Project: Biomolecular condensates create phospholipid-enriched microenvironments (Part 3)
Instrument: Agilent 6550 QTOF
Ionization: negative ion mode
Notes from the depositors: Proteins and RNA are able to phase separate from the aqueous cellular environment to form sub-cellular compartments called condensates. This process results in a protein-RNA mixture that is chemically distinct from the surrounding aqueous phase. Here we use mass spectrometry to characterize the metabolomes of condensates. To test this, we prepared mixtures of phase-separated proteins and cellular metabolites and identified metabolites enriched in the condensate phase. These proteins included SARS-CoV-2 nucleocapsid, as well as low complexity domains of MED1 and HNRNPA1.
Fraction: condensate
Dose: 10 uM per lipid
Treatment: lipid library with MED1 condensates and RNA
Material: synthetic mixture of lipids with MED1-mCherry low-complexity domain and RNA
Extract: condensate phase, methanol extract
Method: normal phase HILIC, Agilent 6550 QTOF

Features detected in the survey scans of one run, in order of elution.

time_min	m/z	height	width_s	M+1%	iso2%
9.11	343.015	1.0e4	14	-	-
9.11	196.904	9.9e3	11	-	-
9.11	469.019	7.2e3	7	-	-
9.12	571.698	3.2e4	11	50	-
9.12	454.001	2.5e4	15	-	-
9.12	391.047	2.2e4	11	-	-
9.12	195.906	2.1e4	13	-	-
9.12	695.016	1.7e4	9	-	-
9.12	697.013	1.4e4	8	-	-
9.12	225.012	1.4e4	15	-	-
9.12	361.998	1.3e4	8	-	-
9.12	362.033	1.2e4	7	-	-
9.12	205.030	1.1e4	11	-	-
9.12	92.996	1.0e4	16	-	-
9.12	423.013	8.7e3	15	-	-
9.12	393.016	8.2e3	12	-	-
9.12	158.940	8.1e3	14	-	-
9.12	473.016	7.8e3	11	-	-
9.12	699.017	7.6e3	4	-	-
9.12	283.011	7.3e3	9	-	-
9.12	439.016	7.2e3	9	-	-
9.12	378.018	7.1e3	10	-	-
9.12	411.014	6.6e3	13	-	-
9.14	990.421	4.1e4	11	56	52
9.14	161.021	3.2e4	23	-	-
9.14	356.005	3.1e4	16	-	-
9.14	254.911	2.7e4	12	-	-
9.14	266.931	2.2e4	13	-	-
9.14	361.034	2.1e4	8	-	-
9.14	173.958	2.1e4	21	-	-
9.14	97.960	1.7e4	12	-	-
9.14	639.085	1.5e4	8	-	-
9.14	657.681	1.4e4	9	80	-
9.14	304.077	1.3e4	12	-	-
9.14	270.991	1.2e4	18	-	-
9.14	331.069	1.2e4	5	-	-
9.14	285.005	1.1e4	18	-	-
9.14	370.057	1.1e4	13	-	-
9.14	616.059	1.1e4	18	-	-
9.14	508.048	1.1e4	17	-	-
9.14	302.010	1.0e4	16	-	-
9.14	557.103	1.0e4	5	-	-
9.14	156.928	9.9e3	9	-	-
9.14	304.019	9.3e3	9	-	-
9.14	438.019	8.7e3	7	-	-
9.14	717.001	8.6e3	5	-	-
9.14	401.026	8.4e3	14	-	-
9.14	1340.429	8.3e3	4	-	-
9.14	413.021	8.0e3	10	-	-
9.14	1338.430	7.6e3	4	-	-
9.14	425.018	6.9e3	5	-	-
9.16	188.982	3.2e4	25	-	-
9.16	94.981	2.9e4	25	-	-
9.16	145.040	2.8e4	9	-	-
9.16	342.012	2.8e4	17	-	-
9.16	185.057	2.6e4	12	-	-
9.16	1164.386	2.2e4	10	62	70
9.16	253.915	2.1e4	11	-	-
9.16	288.889	2.1e4	11	-	-
9.16	194.989	2.0e4	19	-	-
9.16	220.989	1.9e4	21	-	-
9.16	419.034	1.8e4	16	-	-
9.16	234.997	1.7e4	18	-	-
9.16	165.021	1.4e4	17	-	-
9.16	333.032	1.4e4	10	-	-
9.16	338.011	1.4e4	12	-	-
9.16	370.010	1.3e4	7	-	-
9.16	259.006	1.3e4	16	-	-
9.16	392.018	1.3e4	13	-	-
9.16	100.005	1.2e4	19	-	-
9.16	449.019	1.1e4	14	-	-
9.16	343.012	1.1e4	10	-	-
9.16	142.996	1.0e4	17	-	-
9.16	282.031	1.0e4	15	-	-
9.16	202.946	9.3e3	12	-	-
9.16	266.026	9.1e3	16	-	-
9.16	376.028	8.9e3	12	-	-
9.16	374.896	8.3e3	5	-	-
9.16	281.067	7.9e3	6	-	-
9.16	268.015	7.4e3	13	-	-
9.16	329.020	7.4e3	12	-	-
9.17	234.005	4.3e4	25	-	-
9.17	542.950	3.8e4	9	27	48
9.17	141.017	3.7e4	25	-	-
9.17	247.057	3.6e4	13	-	-
9.17	351.049	3.5e4	14	31	-
9.17	369.060	3.1e4	14	-	-
9.17	138.986	2.9e4	22	-	-
9.17	176.908	2.5e4	7	-	-
9.17	370.985	2.5e4	9	-	-
9.17	323.022	2.3e4	15	-	-
9.17	339.197	1.4e4	13	-	-
9.17	267.015	1.4e4	16	-	-
9.17	435.082	1.4e4	15	-	-
9.17	303.002	1.3e4	18	-	-
9.17	288.950	1.2e4	13	-	-
9.17	203.000	1.1e4	15	-	-
9.17	359.007	1.1e4	7	-	-
9.17	284.941	1.1e4	10	-	-
9.17	235.923	9.9e3	8	-	-
9.17	135.971	9.4e3	16	-	-
9.17	182.016	8.4e3	17	-	-
9.17	634.063	8.4e3	12	-	-
9.17	427.001	7.8e3	7	-	-
9.17	192.910	7.7e3	9	-	-
9.17	395.244	7.3e3	8	-	-
9.17	368.015	6.3e3	8	-	-
9.19	313.064	2.9e4	10	-	-
9.19	160.025	2.8e4	21	-	-
9.19	340.040	2.6e4	16	-	-
9.19	325.181	2.4e4	19	-	-
9.19	293.945	1.8e4	16	-	-
9.19	306.962	1.6e4	17	-	-
9.19	254.884	1.5e4	10	-	-
9.19	248.081	1.4e4	10	-	-
9.19	326.101	1.3e4	7	-	-
9.19	229.037	1.2e4	6	-	-
9.19	467.015	1.2e4	14	-	-
9.19	272.922	1.1e4	11	-	-
9.19	297.160	9.2e3	11	-	-
9.19	206.017	8.7e3	17	-	-
9.19	314.927	8.2e3	5	-	-
9.19	264.021	8.1e3	12	-	-
9.19	287.013	7.9e3	10	-	-
9.19	139.999	7.9e3	16	-	-
9.19	208.023	7.6e3	9	-	-
9.19	505.015	7.3e3	8	-	-
9.19	487.019	7.3e3	13	-	-
9.19	339.012	7.1e3	14	-	-
9.19	468.022	7.1e3	7	-	-
9.21	294.890	3.8e4	12	-	-
9.21	311.902	3.7e4	14	-	-
9.21	483.135	3.6e4	8	36	-
9.21	312.900	3.3e4	11	-	-
9.21	336.898	3.2e4	8	-	-
9.21	311.173	2.6e4	21	-	-
9.21	350.915	2.1e4	7	-	-
9.21	170.992	2.0e4	20	-	-
9.21	493.072	2.0e4	5	-	-
9.21	247.940	1.9e4	15	-	-
9.21	260.089	1.6e4	10	-	-
9.21	294.944	1.6e4	16	-	-
9.21	117.928	1.5e4	17	-	-
9.21	441.669	1.5e4	6	-	-
9.21	133.032	1.4e4	5	-	-
9.21	290.006	1.3e4	11	-	-
9.21	281.103	1.3e4	23	-	-
9.21	183.003	1.3e4	17	-	-
9.21	272.887	1.1e4	10	-	-
9.21	467.140	1.1e4	6	-	-
9.21	434.861	9.8e3	6	-	-
9.21	324.025	9.7e3	14	-	-
9.21	455.010	8.9e3	14	-	-
9.21	409.005	8.6e3	15	-	-
9.21	258.922	8.6e3	6	-	-
9.21	335.901	8.0e3	4	-	-
9.22	331.026	2.8e4	6	31	-
9.22	275.050	2.5e4	15	-	-
9.22	215.014	2.2e4	13	-	-
9.22	208.935	1.9e4	8	-	-
9.22	322.031	1.5e4	16	-	-
9.22	116.035	1.4e4	19	-	-
9.22	430.835	1.4e4	6	-	-
9.22	215.066	1.1e4	20	-	-
9.22	497.152	1.1e4	5	-	-
9.22	126.092	1.1e4	16	-	-
9.22	201.051	1.0e4	6	-	-
9.22	260.957	1.0e4	7	-	-
9.22	210.932	9.6e3	5	-	-
9.22	138.021	8.8e3	17	-	-
9.22	324.919	8.8e3	6	-	-
9.22	306.909	8.8e3	8	-	-
9.22	399.015	7.6e3	16	-	-
9.24	387.024	3.7e4	18	-	-
9.24	287.088	2.0e4	17	-	-
9.26	428.653	2.7e4	5	-	-
9.29	606.271	3.9e4	7	-	-
9.29	327.081	3.5e4	6	-	-
9.29	742.236	3.4e4	6	-	-
9.29	682.306	2.8e4	4	-	-
9.29	820.212	2.6e4	4	-	-
9.29	406.026	2.4e4	11	-	-
9.31	654.349	2.6e4	4	-	-
9.32	406.702	4.1e4	7	-	-
9.32	613.346	3.0e4	4	-	-
9.34	612.207	2.5e4	5	-	-
9.37	303.189	3.3e4	9	-	-
9.41	554.309	3.5e4	19	-	-
9.42	1323.720	2.9e4	8	-	-
9.54	1149.158	2.4e4	8	-	-
9.55	207.139	2.8e4	38	-	-
9.55	909.007	2.7e4	6	103	-
9.55	379.252	2.6e4	10	-	-
9.55	351.220	2.4e4	11	-	-
9.57	61.988	4.4e4	13	-	-
9.59	144.993	3.9e4	36	-	-
9.59	320.116	2.5e4	13	-	-
9.60	88.988	4.3e4	33	-	-
9.60	132.924	3.8e4	33	-	-
9.60	339.047	2.8e4	8	-	-
